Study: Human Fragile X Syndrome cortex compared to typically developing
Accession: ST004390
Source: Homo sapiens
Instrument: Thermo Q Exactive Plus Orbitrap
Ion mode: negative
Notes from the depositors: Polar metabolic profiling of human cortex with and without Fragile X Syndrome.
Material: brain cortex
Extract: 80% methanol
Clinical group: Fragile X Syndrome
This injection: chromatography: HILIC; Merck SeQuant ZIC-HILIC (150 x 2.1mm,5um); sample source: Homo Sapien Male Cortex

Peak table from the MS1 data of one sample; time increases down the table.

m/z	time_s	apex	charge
554.158	608	3.5e4	-
132.029	609	3.3e5	-
394.067	609	2.6e5	-
283.030	609	2.2e5	-
145.061	609	1.4e5	-
154.061	609	1.2e5	-
96.959	609	1.0e5	-
439.085	609	6.2e4	-
104.034	609	6.2e4	-
406.183	609	5.8e4	-
289.116	609	4.8e4	-
276.895	609	4.7e4	-
93.016	609	4.0e4	-
220.146	609	3.9e4	-
97.149	609	3.8e4	-
221.033	609	3.6e4	-
317.099	609	2.6e5	-
285.056	609	9.4e4	-
241.083	609	9.0e4	-
445.083	609	6.2e4	-
372.038	609	4.3e4	-
96.008	610	3.4e5	-
75.007	610	1.3e5	-
215.032	610	6.4e4	-
302.011	610	6.0e4	-
444.091	610	5.7e4	-
349.054	610	5.2e4	-
306.091	610	4.8e4	-
272.089	610	5.6e4	-
623.134	610	5.5e4	-
314.966	610	3.8e4	-
346.126	610	3.6e4	-
286.070	612	9.3e4	-
80.964	612	7.9e4	-
332.110	612	7.0e4	-
221.012	612	6.3e4	-
434.088	612	5.7e4	-
75.771	612	5.2e4	-
121.049	612	3.4e4	-
226.035	612	1.5e5	-
303.069	612	1.4e5	-
393.081	612	4.6e4	-
364.055	612	4.1e4	-
303.055	612	3.7e4	-
306.113	613	3.0e5	1
203.103	613	9.1e4	-
536.069	613	7.8e4	-
182.045	613	6.6e4	-
303.107	613	5.5e4	-
137.033	613	4.1e4	-
528.181	613	3.6e4	-
173.117	613	3.4e4	-
461.027	613	1.9e5	-
422.088	613	1.2e5	-
345.040	613	4.6e4	-
262.963	614	1.0e5	-
341.109	614	8.3e4	-
148.043	614	3.8e4	-
303.138	614	3.5e4	-
244.046	614	3.4e4	-
523.058	616	6.3e4	1
189.131	616	4.9e4	-
180.521	616	4.6e4	-
208.017	616	4.0e4	-
213.143	616	3.6e4	-
425.006	616	7.5e4	-
426.084	617	3.3e5	-
304.062	617	6.2e4	-
601.244	617	4.7e4	-
427.075	618	1.8e5	1
363.055	618	1.4e5	-
230.997	619	1.7e5	1
130.032	619	1.2e5	-
285.060	619	5.8e4	-
350.103	619	1.8e5	-
615.260	619	1.3e5	1
629.275	619	1.2e5	1
481.001	619	5.3e4	-
115.075	620	2.9e5	-
151.037	620	1.4e5	-
565.098	620	1.3e5	1
447.063	620	9.1e4	1
241.059	620	4.7e4	-
607.175	622	3.5e5	1
569.239	623	6.3e4	-
200.056	624	4.9e4	-
325.065	625	1.8e5	-
423.043	625	7.1e4	-
373.100	626	6.3e4	-
643.291	626	5.8e4	1
593.159	626	4.9e4	-
685.111	626	3.6e4	-
207.039	627	7.6e4	-
332.021	627	4.1e4	-
445.014	628	5.3e4	-
545.103	629	3.7e5	1
226.942	629	1.7e5	-
322.060	630	9.4e4	1
80.964	630	7.7e4	-
296.173	630	3.4e4	-
475.061	631	6.0e4	1
393.109	632	5.5e4	-
132.867	633	2.2e5	-
145.061	633	2.0e5	-
124.006	633	1.6e5	-
114.018	633	1.2e5	-
127.050	633	4.8e4	-
242.015	633	6.8e4	-
201.135	635	1.6e5	1
160.061	635	5.3e4	-
89.021	635	5.1e4	-
116.070	636	3.8e5	-
501.042	636	4.4e4	-
386.987	636	3.5e4	-
558.168	636	1.7e5	1
312.891	636	8.0e4	-
471.066	636	7.5e4	-
309.009	636	6.1e4	-
462.093	636	4.4e4	1
209.030	638	3.0e5	1
259.012	638	5.9e4	-
549.098	638	4.3e4	-
220.899	638	3.8e4	-
106.040	639	2.9e5	-
414.977	639	6.3e4	-
457.051	639	4.0e4	-
146.045	640	2.8e5	-
337.000	640	2.1e5	1
304.079	640	1.1e5	-
136.948	640	1.0e5	-
149.008	640	5.8e4	-
318.989	640	5.6e4	-
118.997	640	4.4e4	-
142.050	640	3.8e4	-
353.005	641	1.3e5	-
638.125	641	7.1e4	-
378.981	641	6.9e4	-
519.053	641	6.1e4	1
338.067	641	4.5e4	-
319.078	642	3.5e4	-
190.035	643	4.7e4	-
148.963	643	3.5e4	-
281.004	644	6.9e4	-
116.070	645	3.8e5	-
172.957	645	2.4e5	-
143.034	645	1.8e5	-
99.044	645	1.2e5	-
252.924	645	9.0e4	-
375.116	645	4.4e4	-
180.957	645	3.8e4	-
96.959	646	9.8e4	-
318.094	646	8.5e4	-
118.950	646	6.4e4	-
175.043	646	4.9e4	-
237.027	646	4.5e4	-
348.105	647	4.1e4	-
244.952	648	1.9e5	-
87.007	648	1.3e5	-
633.129	648	1.4e5	1
305.069	649	2.8e5	2
322.930	649	1.3e5	-
176.941	649	6.3e4	-
218.013	649	4.4e4	-
667.065	649	4.3e4	1
196.928	649	3.9e4	-
154.946	651	1.4e5	-
246.062	651	1.2e5	-
228.051	651	7.1e4	-
156.935	651	6.1e4	-
246.992	651	4.9e4	-
134.035	651	3.4e4	-
614.145	651	3.4e4	-
243.062	651	2.7e5	-
94.992	652	4.6e4	-
158.943	652	4.1e4	-
293.534	652	3.5e4	-
202.942	652	3.3e4	-
230.997	654	1.8e5	-
202.072	654	1.3e5	-
230.050	654	4.7e4	-
232.925	654	4.2e4	-
219.051	654	3.8e4	-
302.065	654	5.4e4	-
554.124	654	3.4e4	-
143.107	655	2.5e5	-
111.008	655	2.4e5	-
588.076	655	1.8e5	1
313.004	655	1.7e5	-
113.034	655	8.5e4	-
143.070	655	7.5e4	-
278.034	655	6.5e4	1
312.008	655	4.4e4	-
116.070	657	3.5e5	-
121.028	657	3.0e5	-
293.045	657	1.6e5	1
168.980	657	1.5e5	-
118.941	657	1.3e5	-
390.982	657	8.1e4	1
206.030	657	7.8e4	-
248.060	657	5.4e4	-
